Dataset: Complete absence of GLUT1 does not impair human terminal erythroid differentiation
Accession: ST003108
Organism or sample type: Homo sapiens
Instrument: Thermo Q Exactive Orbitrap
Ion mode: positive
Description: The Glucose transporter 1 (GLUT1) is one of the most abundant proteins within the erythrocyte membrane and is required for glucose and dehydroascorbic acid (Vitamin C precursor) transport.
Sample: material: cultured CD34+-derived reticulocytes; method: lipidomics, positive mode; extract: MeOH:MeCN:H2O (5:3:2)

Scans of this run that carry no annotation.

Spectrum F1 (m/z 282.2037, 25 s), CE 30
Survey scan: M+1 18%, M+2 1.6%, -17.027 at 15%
250.1772 (100), 282.2029 (29), 104.9925 (13), 92.1035 (10), 199.9907 (5), 101.0426 (4)

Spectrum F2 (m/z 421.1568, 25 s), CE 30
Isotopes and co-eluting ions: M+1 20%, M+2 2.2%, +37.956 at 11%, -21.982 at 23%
339.1539 (100), 62.9825 (81), 144.9848 (10)

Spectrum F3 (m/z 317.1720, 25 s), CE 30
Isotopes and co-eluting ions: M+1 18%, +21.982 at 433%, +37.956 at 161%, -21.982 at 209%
317.1707 (100), 92.1009 (31), 136.9404 (30), 299.1613 (29), 92.1068 (27), 155.1525 (15), 196.8786 (15), 192.0488 (14), 120.0697 (14)

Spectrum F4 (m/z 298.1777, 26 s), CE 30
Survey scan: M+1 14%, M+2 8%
92.1047 (100), 257.1142 (99), 214.9380 (49), 54.9600 (32), 80.9481 (31), 52.0454 (26)

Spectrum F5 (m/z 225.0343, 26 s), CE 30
142.0348 (100), 119.0190 (62), 164.9298 (57), 104.9926 (52), 165.0542 (43), 161.0655 (38), 160.0453 (25), 137.0294 (19), 101.0088 (18), 179.0764 (13), 116.9920 (9), 142.9482 (9), 124.0243 (8), 92.1036 (7), 82.9453 (6), 123.0441 (5), 107.0003 (5), 69.0704 (4)

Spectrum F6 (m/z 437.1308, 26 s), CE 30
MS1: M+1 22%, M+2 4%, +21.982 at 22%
142.9479 (100), 355.1236 (79), 189.0859 (68), 78.9563 (60), 104.9926 (27), 92.1040 (16), 210.1203 (11), 124.9373 (11), 339.1549 (10), 320.7021 (9), 310.9095 (9), 277.6978 (8), 314.9348 (8), 62.9826 (8), 211.2665 (8), 232.2015 (7)

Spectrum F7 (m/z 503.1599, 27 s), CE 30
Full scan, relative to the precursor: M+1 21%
62.9825 (100), 339.1538 (93), 144.9847 (19), 104.9921 (7), 448.0124 (6), 338.8698 (5), 358.4169 (5), 136.0607 (5), 92.1025 (4)

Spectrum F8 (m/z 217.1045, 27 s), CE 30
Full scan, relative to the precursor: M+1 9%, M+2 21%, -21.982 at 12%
217.1044 (100), 175.1111 (3), 152.9385 (3), 92.1045 (3), 147.0807 (2), 83.0382 (1), 61.0076 (1), 104.8570 (1)

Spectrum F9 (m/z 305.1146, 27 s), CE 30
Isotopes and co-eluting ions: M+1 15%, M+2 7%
186.9120 (100), 104.9926 (52), 206.1751 (40), 80.9483 (37), 142.9485 (37), 191.9835 (36)

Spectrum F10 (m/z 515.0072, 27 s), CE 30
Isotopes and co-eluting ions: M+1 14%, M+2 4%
186.9952 (100), 104.9927 (84), 268.9980 (50), 268.9145 (6)

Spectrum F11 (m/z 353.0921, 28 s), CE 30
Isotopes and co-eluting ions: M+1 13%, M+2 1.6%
189.0860 (100), 104.9926 (85), 186.9957 (5), 271.0884 (4)

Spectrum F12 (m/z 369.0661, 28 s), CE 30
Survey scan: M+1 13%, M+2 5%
120.9663 (100), 287.1232 (64), 205.0603 (47), 104.9926 (39), 73.9795 (19), 241.7739 (19)

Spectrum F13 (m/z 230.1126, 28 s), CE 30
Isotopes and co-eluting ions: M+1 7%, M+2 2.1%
189.0860 (100), 92.1016 (6)

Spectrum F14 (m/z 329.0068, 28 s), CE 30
104.9927 (100), 186.9116 (39), 80.9484 (18), 247.0033 (15), 92.1043 (14), 189.0855 (11), 204.9220 (8), 98.9850 (8), 82.9456 (7), 264.9304 (6), 92.0992 (6), 268.9140 (5), 60.0522 (5), 58.9825 (5), 59.0611 (5)

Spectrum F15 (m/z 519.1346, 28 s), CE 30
189.0859 (100), 355.1264 (75), 104.9923 (43), 189.1776 (39), 78.9565 (38), 319.9023 (36), 97.0255 (34), 62.9495 (32)

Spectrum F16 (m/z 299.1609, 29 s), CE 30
136.9399 (100), 180.9035 (38), 92.1035 (14), 127.1452 (9)

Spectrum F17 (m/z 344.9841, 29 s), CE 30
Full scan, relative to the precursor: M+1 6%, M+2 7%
104.9927 (100), 262.9810 (22), 202.8853 (15), 220.8963 (10), 96.9223 (9), 164.9301 (8), 279.7092 (7), 215.9707 (6), 227.8315 (5)

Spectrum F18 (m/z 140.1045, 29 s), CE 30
74.0971 (100), 98.9758 (55), 140.1044 (46), 98.9846 (40), 116.9859 (38), 114.0890 (28), 111.0654 (26), 116.9725 (25), 112.0751 (18), 134.9968 (16), 96.0786 (9), 97.0502 (8), 70.0660 (5), 112.0166 (5), 74.9663 (5)

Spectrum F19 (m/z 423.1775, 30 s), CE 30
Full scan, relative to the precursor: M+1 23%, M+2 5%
423.1720 (100), 92.1052 (33), 405.0981 (21), 245.0037 (21), 391.1182 (19), 86.8976 (18), 56.9911 (16)

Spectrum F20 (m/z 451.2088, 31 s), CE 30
92.1021 (100), 446.0053 (90), 205.2527 (85), 241.9626 (85), 438.9065 (79), 325.9656 (78), 122.1173 (76), 117.9434 (70), 381.7320 (67)

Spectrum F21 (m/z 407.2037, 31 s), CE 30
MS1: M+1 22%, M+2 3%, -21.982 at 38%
351.1423 (100), 179.1585 (75), 176.9143 (70), 169.0190 (64)

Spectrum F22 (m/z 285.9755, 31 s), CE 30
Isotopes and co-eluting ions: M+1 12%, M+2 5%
80.9483 (100), 104.9925 (58), 120.9663 (36), 92.1051 (29)

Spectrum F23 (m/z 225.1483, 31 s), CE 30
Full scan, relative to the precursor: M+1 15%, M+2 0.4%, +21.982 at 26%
225.1481 (100), 142.0349 (12), 119.0191 (7), 161.0658 (4), 160.0454 (3), 179.0760 (3), 164.9298 (2), 101.0086 (2), 137.0292 (2), 104.9925 (1), 124.0247 (1), 210.1251 (1), 57.0707 (1), 92.1054 (1)

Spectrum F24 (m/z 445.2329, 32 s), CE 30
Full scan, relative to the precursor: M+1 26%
59.0612 (100), 92.1046 (5)

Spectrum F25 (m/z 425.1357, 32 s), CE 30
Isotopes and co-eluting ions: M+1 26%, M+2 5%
425.1344 (100), 96.9222 (92), 92.1039 (31), 325.0267 (28), 101.9893 (27), 334.2424 (26), 199.8939 (26), 73.9651 (23)

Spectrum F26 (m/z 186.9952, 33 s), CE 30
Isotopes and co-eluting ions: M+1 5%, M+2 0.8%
104.9926 (100)

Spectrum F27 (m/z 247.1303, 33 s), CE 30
104.9926 (100), 82.9455 (39), 164.9299 (38), 188.0708 (14), 247.1302 (11), 60.0815 (8), 186.9120 (7), 146.0597 (6), 92.1006 (4), 80.9485 (4), 99.0094 (4)

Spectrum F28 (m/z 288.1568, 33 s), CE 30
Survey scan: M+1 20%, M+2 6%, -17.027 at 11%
247.1302 (100), 104.9927 (37), 164.9301 (16), 92.1018 (6), 202.1021 (5), 195.1068 (5), 94.9859 (5), 247.0052 (5), 101.0023 (5), 117.9943 (5), 79.8699 (4), 52.0534 (4)

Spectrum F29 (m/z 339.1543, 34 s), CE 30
339.1543 (100), 221.1169 (82), 164.9302 (56), 62.9825 (56), 185.2165 (43), 116.0072 (42), 302.1818 (42), 63.0737 (38)

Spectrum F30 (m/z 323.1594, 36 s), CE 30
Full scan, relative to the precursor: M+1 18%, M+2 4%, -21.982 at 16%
323.1589 (100), 104.9928 (5), 142.9480 (3), 92.1031 (2), 157.9735 (1), 109.1279 (1)

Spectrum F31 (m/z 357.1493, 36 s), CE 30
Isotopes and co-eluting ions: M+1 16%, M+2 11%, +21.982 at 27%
92.1036 (100), 242.8033 (62), 315.0594 (60), 90.1006 (53)

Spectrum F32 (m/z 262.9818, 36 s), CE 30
104.9927 (100), 161.0656 (86), 98.9194 (85), 119.0189 (74), 164.9301 (63), 180.9032 (39), 179.0768 (35), 161.0292 (28), 92.1029 (26), 101.0086 (18), 99.0809 (17), 137.0288 (17), 142.9476 (15), 74.0327 (11)

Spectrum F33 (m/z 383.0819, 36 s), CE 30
323.1590 (100), 136.9403 (15), 203.0520 (11), 288.7718 (9), 319.6876 (9), 152.1984 (8), 154.8636 (8), 92.1011 (8), 233.9505 (8), 86.0518 (7), 56.9653 (6)

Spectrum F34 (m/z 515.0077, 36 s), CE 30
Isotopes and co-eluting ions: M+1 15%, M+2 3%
186.9954 (100), 104.9926 (74), 268.9975 (30), 92.1017 (9), 359.0564 (7), 80.0049 (7), 84.8976 (7)

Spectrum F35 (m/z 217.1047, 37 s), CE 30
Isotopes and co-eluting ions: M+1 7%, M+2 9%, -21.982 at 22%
217.1046 (100), 92.1022 (6), 152.9386 (5), 212.9440 (4), 101.9358 (4), 53.9397 (3)

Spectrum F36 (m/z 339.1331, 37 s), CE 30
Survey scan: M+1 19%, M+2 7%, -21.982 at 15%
339.1329 (100), 92.1012 (2), 92.1060 (2)

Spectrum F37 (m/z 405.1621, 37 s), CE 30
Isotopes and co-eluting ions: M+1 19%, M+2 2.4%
323.1590 (100)

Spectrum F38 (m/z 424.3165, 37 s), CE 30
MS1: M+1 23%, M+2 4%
59.0612 (100), 323.1582 (12)

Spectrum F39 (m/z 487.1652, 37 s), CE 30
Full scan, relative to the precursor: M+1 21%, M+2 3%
323.1590 (100), 363.1490 (4)

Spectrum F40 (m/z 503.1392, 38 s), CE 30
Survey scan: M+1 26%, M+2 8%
323.1592 (100), 339.1327 (67), 164.9294 (41), 92.1043 (17), 224.8868 (13), 253.8691 (8), 59.0611 (8), 103.9276 (7), 103.9346 (7), 271.9085 (7), 185.2169 (7), 175.1668 (6)

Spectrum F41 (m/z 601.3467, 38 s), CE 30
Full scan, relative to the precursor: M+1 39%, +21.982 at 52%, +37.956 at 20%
323.1590 (100)

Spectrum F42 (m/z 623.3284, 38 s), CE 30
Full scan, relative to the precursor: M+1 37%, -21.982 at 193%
323.1590 (100), 623.3287 (9)

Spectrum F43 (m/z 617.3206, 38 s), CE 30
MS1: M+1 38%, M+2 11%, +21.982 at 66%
339.1329 (100), 617.3120 (9)

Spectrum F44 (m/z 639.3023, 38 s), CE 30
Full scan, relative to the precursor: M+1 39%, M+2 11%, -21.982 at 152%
339.1330 (100), 323.1588 (10), 639.2989 (8), 361.1158 (7)

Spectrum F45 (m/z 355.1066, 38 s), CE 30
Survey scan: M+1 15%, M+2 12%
355.1068 (100), 92.1011 (19), 103.0754 (6), 233.7590 (6), 266.9702 (5), 55.9821 (5)

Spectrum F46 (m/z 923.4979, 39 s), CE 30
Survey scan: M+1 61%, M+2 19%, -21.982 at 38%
323.1591 (100), 623.3268 (27), 923.4886 (11), 363.1513 (6), 645.3082 (4)

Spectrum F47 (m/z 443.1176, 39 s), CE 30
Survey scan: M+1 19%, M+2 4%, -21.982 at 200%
164.9299 (100), 355.1961 (14), 401.1793 (9), 323.1584 (5)

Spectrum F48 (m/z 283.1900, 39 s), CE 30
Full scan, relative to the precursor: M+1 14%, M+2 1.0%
107.0495 (100), 149.0596 (35), 57.0708 (17), 167.0700 (7)

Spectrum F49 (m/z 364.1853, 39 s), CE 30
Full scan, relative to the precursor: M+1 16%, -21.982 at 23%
323.1588 (100)

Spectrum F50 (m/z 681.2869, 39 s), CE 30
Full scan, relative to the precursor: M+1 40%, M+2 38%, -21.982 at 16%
323.1589 (100), 623.3318 (8), 425.7870 (5), 92.1019 (5)

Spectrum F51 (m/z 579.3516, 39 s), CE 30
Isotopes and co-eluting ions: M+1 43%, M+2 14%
92.1007 (100), 467.2278 (98), 411.1647 (88), 355.1036 (68), 391.1246 (64), 92.1068 (62), 503.2458 (54), 447.1823 (41), 461.3480 (32), 57.0708 (30), 102.1114 (28), 61.0762 (26)

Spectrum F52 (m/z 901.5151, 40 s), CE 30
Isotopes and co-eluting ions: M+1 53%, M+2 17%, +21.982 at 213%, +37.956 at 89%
323.1596 (100), 623.3257 (39), 92.1040 (16), 896.3402 (11), 771.9333 (11), 421.5187 (10)

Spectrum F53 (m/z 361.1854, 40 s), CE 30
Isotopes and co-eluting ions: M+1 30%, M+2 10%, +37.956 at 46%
249.0603 (100), 285.0813 (99), 57.0707 (78), 305.1230 (58), 267.0706 (49), 92.1060 (44), 301.1767 (44), 92.1001 (37), 341.1433 (30), 59.0612 (26), 347.3849 (20), 71.9567 (18), 97.1326 (17), 336.0292 (17)

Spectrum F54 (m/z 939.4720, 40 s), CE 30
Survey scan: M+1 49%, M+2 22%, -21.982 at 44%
339.1327 (100), 323.1590 (36), 92.1021 (35), 639.2972 (34), 88.0941 (24), 172.0558 (22), 199.8131 (21)

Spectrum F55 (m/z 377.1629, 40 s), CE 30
335.1523 (100), 353.1624 (38), 334.0961 (18), 265.1072 (17), 310.1320 (11), 354.1269 (11), 59.0611 (11), 135.0802 (10), 209.1164 (9), 336.1101 (9), 73.1082 (8), 70.9057 (6), 67.8841 (6)

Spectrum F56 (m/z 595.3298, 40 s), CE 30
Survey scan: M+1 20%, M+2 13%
335.1519 (100), 92.1011 (86), 169.9186 (38), 180.8701 (38), 335.3757 (36)

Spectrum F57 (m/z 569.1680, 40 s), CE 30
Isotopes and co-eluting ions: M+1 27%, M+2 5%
323.1590 (100), 405.1612 (14)

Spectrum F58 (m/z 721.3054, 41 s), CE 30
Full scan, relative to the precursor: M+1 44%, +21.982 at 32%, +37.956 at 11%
339.1321 (100), 164.9294 (42), 230.8120 (37), 171.1963 (34), 675.8320 (32), 253.1334 (32), 179.1091 (32), 331.8160 (31), 403.4397 (31), 89.0515 (29)

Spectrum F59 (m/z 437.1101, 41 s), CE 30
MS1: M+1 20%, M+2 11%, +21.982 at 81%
355.1059 (100), 335.1531 (45), 353.1629 (29), 361.7321 (18), 208.9103 (18), 323.2052 (17), 54.9184 (16), 68.9141 (15), 66.0929 (14)

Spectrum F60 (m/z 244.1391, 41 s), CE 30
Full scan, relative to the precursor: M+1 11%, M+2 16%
161.0657 (100), 119.0191 (91), 142.0348 (71), 179.0762 (50), 137.0290 (28), 101.0087 (24), 203.0522 (21), 160.0454 (17), 184.0822 (7), 179.0396 (7), 143.0552 (6), 124.0244 (5), 161.0291 (4), 176.8304 (4)
